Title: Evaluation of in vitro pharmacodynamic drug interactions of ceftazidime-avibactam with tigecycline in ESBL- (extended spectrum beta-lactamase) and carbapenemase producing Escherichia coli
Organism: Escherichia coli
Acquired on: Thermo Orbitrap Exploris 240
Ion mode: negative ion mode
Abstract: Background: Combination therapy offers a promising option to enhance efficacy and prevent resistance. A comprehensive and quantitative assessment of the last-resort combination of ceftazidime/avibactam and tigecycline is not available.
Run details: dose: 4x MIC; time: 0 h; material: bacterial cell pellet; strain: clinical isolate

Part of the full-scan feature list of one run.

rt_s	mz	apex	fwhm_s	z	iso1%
457	89.024	7.4e5	23	-	-
457	154.934	3.1e5	32	1	16
458	132.887	1.5e6	19	-	-
458	210.932	9.4e5	28	-	-
458	176.826	4.8e5	5	-	-
458	183.931	2.3e5	2	-	-
458	170.829	1.0e5	4	-	-
459	166.835	6.7e5	10	-	-
459	152.937	4.0e5	32	-	-
459	224.040	3.2e5	4	-	-
459	217.020	1.1e5	18	-	-
459	501.665	8.1e4	21	-	-
459	302.018	8.3e4	5	-	-
461	164.840	2.0e6	15	-	-
461	174.829	1.6e6	15	-	-
461	156.044	1.3e6	4	1	4
461	164.836	1.0e6	17	-	-
461	166.835	7.2e5	9	-	-
461	173.831	4.3e5	8	-	-
461	136.863	1.7e5	9	-	-
461	183.931	1.2e6	8	1	9
461	217.003	8.9e5	11	1	8
461	186.925	4.0e5	7	-	-
461	259.816	2.3e5	8	-	-
461	500.658	1.9e5	16	-	-
461	180.088	1.6e5	5	-	-
462	201.026	1.7e6	11	1	11
462	255.822	8.8e5	8	-	-
462	257.819	7.9e5	8	-	-
462	158.847	2.2e5	20	-	-
462	206.975	1.6e5	7	-	-
462	221.843	1.1e5	8	-	-
462	253.827	8.0e4	4	-	-
462	132.868	6.0e5	7	-	-
462	156.991	2.7e5	11	-	-
462	219.846	1.6e5	9	-	-
462	172.843	1.1e5	9	-	-
462	123.902	8.1e4	11	-	-
463	141.017	1.1e6	11	1	5
463	134.895	1.1e6	28	-	-
463	176.826	6.1e5	6	-	-
463	171.834	3.8e5	5	-	-
463	179.956	2.9e5	9	1	18
463	194.906	2.1e5	11	-	-
463	235.974	1.5e5	11	-	-
463	501.159	1.1e5	11	1	35
463	193.816	8.4e4	10	-	-
464	161.903	1.5e5	9	-	-
466	60.017	2.1e6	3	-	-
466	176.826	3.6e5	4	-	-
466	300.968	1.5e5	6	-	-
466	336.899	1.2e5	7	1	24
467	166.837	3.1e5	3	-	-
467	314.906	2.2e5	7	1	17
467	133.052	1.9e5	3	-	-
467	144.870	2.0e5	18	-	-
467	329.923	1.8e5	5	-	-
467	313.909	1.3e5	6	-	-
468	198.955	7.2e5	14	-	-
469	117.019	1.8e6	3	-	-
469	60.017	1.2e6	2	-	-
471	128.035	1.7e6	9	1	6
472	75.009	4.3e5	7	-	-
472	133.052	3.3e5	7	1	6
472	145.051	2.4e5	10	-	-
472	131.035	2.7e5	10	1	8
472	70.946	1.5e5	9	-	-
472	72.943	1.1e5	11	-	-
472	102.020	9.0e4	10	-	-
473	187.098	3.1e5	10	1	10
473	173.082	2.6e5	10	-	-
473	215.129	9.4e4	11	-	-
473	112.999	8.3e4	15	-	-
474	89.024	9.0e5	10	-	-
474	112.986	2.7e5	14	-	-
474	105.019	1.5e5	9	-	-
474	159.066	1.4e5	10	-	-
474	121.033	1.1e5	8	-	-
474	171.834	9.3e4	4	-	-
474	83.025	6.4e5	6	1	4
474	116.035	3.2e5	12	1	5
474	201.113	9.2e4	9	-	-
475	128.035	1.6e6	3	-	-
475	60.017	1.0e6	2	-	-
475	75.009	4.8e5	3	-	-
475	88.004	2.0e5	12	-	-
475	254.939	1.0e5	16	-	-
475	99.009	9.1e4	11	-	-
476	157.908	2.1e6	4	-	-
476	142.051	1.1e5	15	-	-
476	135.031	1.0e5	14	-	-
476	89.024	1.1e6	3	-	-
476	258.921	4.0e5	14	-	-
476	276.932	3.6e5	14	-	-
476	197.958	1.8e5	15	-	-
476	257.925	1.0e5	14	-	-
476	234.931	8.3e4	17	-	-
477	330.919	6.6e5	6	1	30
477	98.025	1.4e5	19	-	-
477	311.912	1.3e5	6	-	-
